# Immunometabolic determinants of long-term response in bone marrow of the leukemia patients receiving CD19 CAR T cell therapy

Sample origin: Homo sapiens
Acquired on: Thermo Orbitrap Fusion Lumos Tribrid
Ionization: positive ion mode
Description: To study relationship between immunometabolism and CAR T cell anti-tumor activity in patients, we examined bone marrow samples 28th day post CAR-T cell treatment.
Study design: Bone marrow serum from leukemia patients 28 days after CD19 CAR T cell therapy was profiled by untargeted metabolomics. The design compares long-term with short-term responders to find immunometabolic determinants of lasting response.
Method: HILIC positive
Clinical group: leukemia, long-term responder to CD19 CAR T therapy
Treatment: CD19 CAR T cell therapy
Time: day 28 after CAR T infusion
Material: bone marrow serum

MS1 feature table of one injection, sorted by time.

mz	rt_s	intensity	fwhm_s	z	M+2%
380.2290	268	1.6e5	12	-	-
178.2906	269	5.2e5	3	-	-
116.1069	270	7.2e5	6	-	-
338.1577	270	2.9e5	33	-	-
263.1477	270	1.6e5	27	-	-
129.0658	270	1.5e6	9	-	-
97.0760	270	8.2e5	8	-	-
101.0709	270	8.0e5	3	-	-
137.0539	270	6.9e5	9	-	-
280.1544	270	3.8e5	30	-	-
367.2378	270	1.7e5	30	-	-
583.2547	271	2.3e5	18	-	-
123.1168	271	1.7e5	16	-	-
336.3262	271	2.7e5	44	-	-
462.2027	271	1.8e5	24	-	-
776.5784	271	1.8e5	17	-	-
116.1069	272	9.5e5	8	-	-
74.0600	272	7.3e5	11	-	-
170.1175	272	2.3e5	26	-	-
534.2575	272	1.8e5	16	-	-
112.0505	272	9.7e5	3	-	-
253.1047	272	5.4e5	45	-	-
328.1098	272	3.3e5	18	-	-
496.3744	272	2.5e5	7	-	-
227.2006	272	2.4e5	49	-	-
774.5639	272	2.2e5	10	1	-
267.0837	272	2.2e5	33	-	-
214.9876	272	1.8e5	37	-	-
130.0651	272	1.6e5	21	-	-
108.0556	273	1.7e6	5	-	-
114.0913	273	8.1e5	3	-	-
335.2793	273	4.5e5	66	-	-
253.0205	273	4.4e5	37	-	-
292.1183	273	2.4e5	30	-	-
618.2473	273	2.0e5	46	-	-
664.4572	273	2.0e5	41	-	-
424.3421	273	1.6e5	8	-	-
135.0440	274	2.3e5	31	-	-
91.0542	274	4.0e5	55	-	-
315.1341	274	2.8e5	23	-	-
395.2063	274	2.3e5	49	-	-
150.0994	274	2.1e5	29	-	-
186.9952	274	2.0e5	4	-	-
380.3372	274	1.6e5	12	-	-
74.0600	275	8.6e5	4	-	-
250.0253	275	2.5e5	32	-	-
354.3367	275	1.8e5	21	-	-
276.1957	275	2.0e5	31	-	-
114.0913	276	1.0e6	24	-	-
81.0447	276	9.3e5	31	-	-
198.1852	276	2.4e5	35	-	-
244.1908	276	7.2e5	40	-	-
121.0647	276	3.9e5	42	-	-
575.2560	276	2.2e5	44	-	-
229.1993	276	1.7e5	34	-	-
318.1913	276	1.6e5	13	-	-
112.0505	277	9.8e5	6	-	-
258.1087	277	5.2e5	18	-	-
89.0597	277	1.6e5	42	-	-
271.0145	278	2.4e5	17	-	-
295.1373	278	2.3e5	46	-	-
109.1012	278	2.1e5	34	-	-
198.1488	278	1.7e5	23	-	-
88.0505	278	1.6e5	19	-	-
104.9923	278	4.6e5	3	-	-
160.0605	278	2.4e5	27	-	-
177.0910	278	2.3e5	46	-	-
128.0706	278	2.2e5	39	-	-
234.1490	278	2.0e5	37	-	-
122.0811	278	2.0e5	16	-	-
301.0896	278	1.9e5	30	-	-
168.9825	278	1.9e5	24	-	-
506.2744	278	1.7e5	32	-	-
196.1260	278	1.7e5	37	-	-
178.2884	279	8.8e5	4	-	-
81.0447	279	8.6e5	4	-	-
122.0713	279	5.4e5	30	-	-
312.1150	279	4.7e5	60	-	-
101.1073	279	4.0e5	27	-	-
264.1429	279	3.6e5	40	-	-
264.1464	279	3.0e5	33	-	-
537.1915	279	2.2e5	20	-	-
371.2987	279	1.8e5	33	-	-
397.9630	279	1.6e5	14	-	-
97.0760	279	9.3e5	15	-	-
162.0662	279	9.0e5	34	-	-
97.0396	279	7.6e5	12	-	-
291.2532	279	6.7e5	63	-	-
272.1503	279	2.4e5	17	-	-
394.3526	279	2.0e5	40	-	-
118.0321	279	2.0e5	15	-	-
372.3108	279	1.9e5	26	-	-
379.1744	279	1.6e5	43	-	-
391.1671	279	1.6e5	27	-	-
102.1277	280	1.2e6	2	-	-
378.1699	280	3.3e5	61	-	-
211.9929	280	2.6e5	9	-	-
413.2168	280	1.6e5	12	-	-
468.3893	280	1.6e5	30	-	-
228.0198	280	5.3e5	41	-	-
209.1536	280	4.0e5	46	-	-
95.0855	280	3.1e5	26	-	-
258.2064	280	3.0e5	48	-	-
363.1802	280	2.0e5	24	-	-
338.3419	280	1.5e5	18	-	-
125.0709	281	1.1e6	14	-	-
289.2570	281	3.0e5	34	-	-
210.0091	281	2.1e5	34	-	-
109.0648	281	1.7e5	35	-	-
97.0396	282	7.2e5	2	-	-
403.1364	282	1.5e5	21	-	-
153.1386	282	1.7e5	37	-	-
227.1837	282	1.6e5	34	-	-
81.0447	283	1.1e6	8	-	-
283.0788	283	1.7e5	13	-	-
101.0597	283	1.6e5	43	-	-
74.0600	283	1.0e6	7	-	-
578.2544	283	6.5e5	43	-	-
650.4388	283	2.3e5	13	-	-
286.0980	283	1.8e5	23	-	-
102.1277	285	1.4e6	13	1	-
496.3747	285	2.8e5	4	-	-
173.1325	285	1.9e5	26	-	-
310.2015	285	1.7e5	45	-	-
230.1401	285	3.6e5	54	-	-
125.0709	286	1.2e6	9	1	-
579.2567	286	2.5e5	32	-	-
186.9943	286	2.5e5	6	-	-
212.1645	286	2.2e5	20	-	-
178.2878	286	7.4e5	2	-	-
104.1069	286	6.5e5	37	-	-
217.1047	286	4.6e5	3	-	-
308.2798	286	4.1e5	55	-	-
104.9923	286	3.7e5	3	-	-
158.9640	286	2.5e5	15	-	-
300.1344	286	2.1e5	45	-	-
80.0494	286	2.1e5	9	-	-
247.0883	286	1.8e5	34	-	-
191.0703	287	2.1e5	31	-	-
106.0400	287	2.0e5	28	-	-
81.0699	287	1.8e5	7	-	-
606.2843	288	1.9e5	45	-	-
130.1590	288	8.9e5	82	-	-
480.3448	288	7.8e5	44	-	-
221.0922	288	5.4e5	48	-	-
105.0699	288	1.7e5	26	-	-
150.1125	289	2.0e5	42	-	-
97.0648	289	2.9e5	46	-	-
283.0788	289	2.0e5	6	-	-
178.2885	290	8.5e5	5	-	-
242.2117	290	1.7e5	34	-	-
352.3058	290	4.8e5	38	-	-
268.9984	290	3.4e5	18	-	-
191.1543	290	2.3e5	76	-	-
87.0440	290	2.3e5	40	-	-
388.2540	290	2.0e5	40	-	-
230.1753	290	1.7e5	26	-	-
88.0756	292	8.2e5	37	-	-
163.0502	292	3.5e5	45	-	-
152.0473	292	3.0e5	32	-	-
283.1752	292	2.3e5	40	-	-
277.1546	292	2.1e5	52	-	-
127.0502	292	1.7e5	53	-	-
296.1210	292	1.7e5	28	-	-
81.0447	292	1.1e6	5	-	-
162.0662	292	7.7e5	23	-	-
605.2769	292	2.2e5	20	-	-
186.2217	292	2.0e5	19	-	-
356.2795	292	1.9e5	18	-	-
178.1227	292	1.7e5	21	-	-
113.0458	293	3.2e5	49	-	-
125.0709	293	1.1e6	9	-	-
97.0760	293	8.9e5	3	-	-
496.3948	294	2.2e5	14	-	-
74.0978	294	2.0e5	9	-	-
191.0816	294	1.6e5	35	-	-
106.0862	295	2.8e5	26	-	-
305.2688	296	3.7e5	52	-	-
90.0549	296	2.7e5	50	-	-
479.3326	296	1.8e5	16	-	-
97.0396	296	1.2e6	12	-	-
74.0600	296	8.8e5	10	-	-
165.1387	296	1.8e5	30	-	-
152.0707	296	1.7e5	20	-	-
322.2953	297	3.7e5	49	-	-
336.3110	297	2.6e5	43	-	-
319.2844	297	2.5e5	42	-	-
200.9966	297	2.1e5	55	-	-
161.0709	297	9.7e5	22	-	-
256.2999	297	6.4e5	32	-	-
299.1391	297	2.3e5	57	-	-
191.1431	297	1.7e5	45	-	-
97.0396	298	1.3e6	14	-	-
81.0447	298	1.1e6	3	-	-
118.0651	298	3.5e5	17	-	-
290.2692	298	3.0e5	29	-	-
366.2636	298	1.6e5	7	-	-
199.0012	299	4.7e5	75	-	-
274.2741	299	4.3e5	35	-	-
585.2703	299	3.2e5	35	-	-
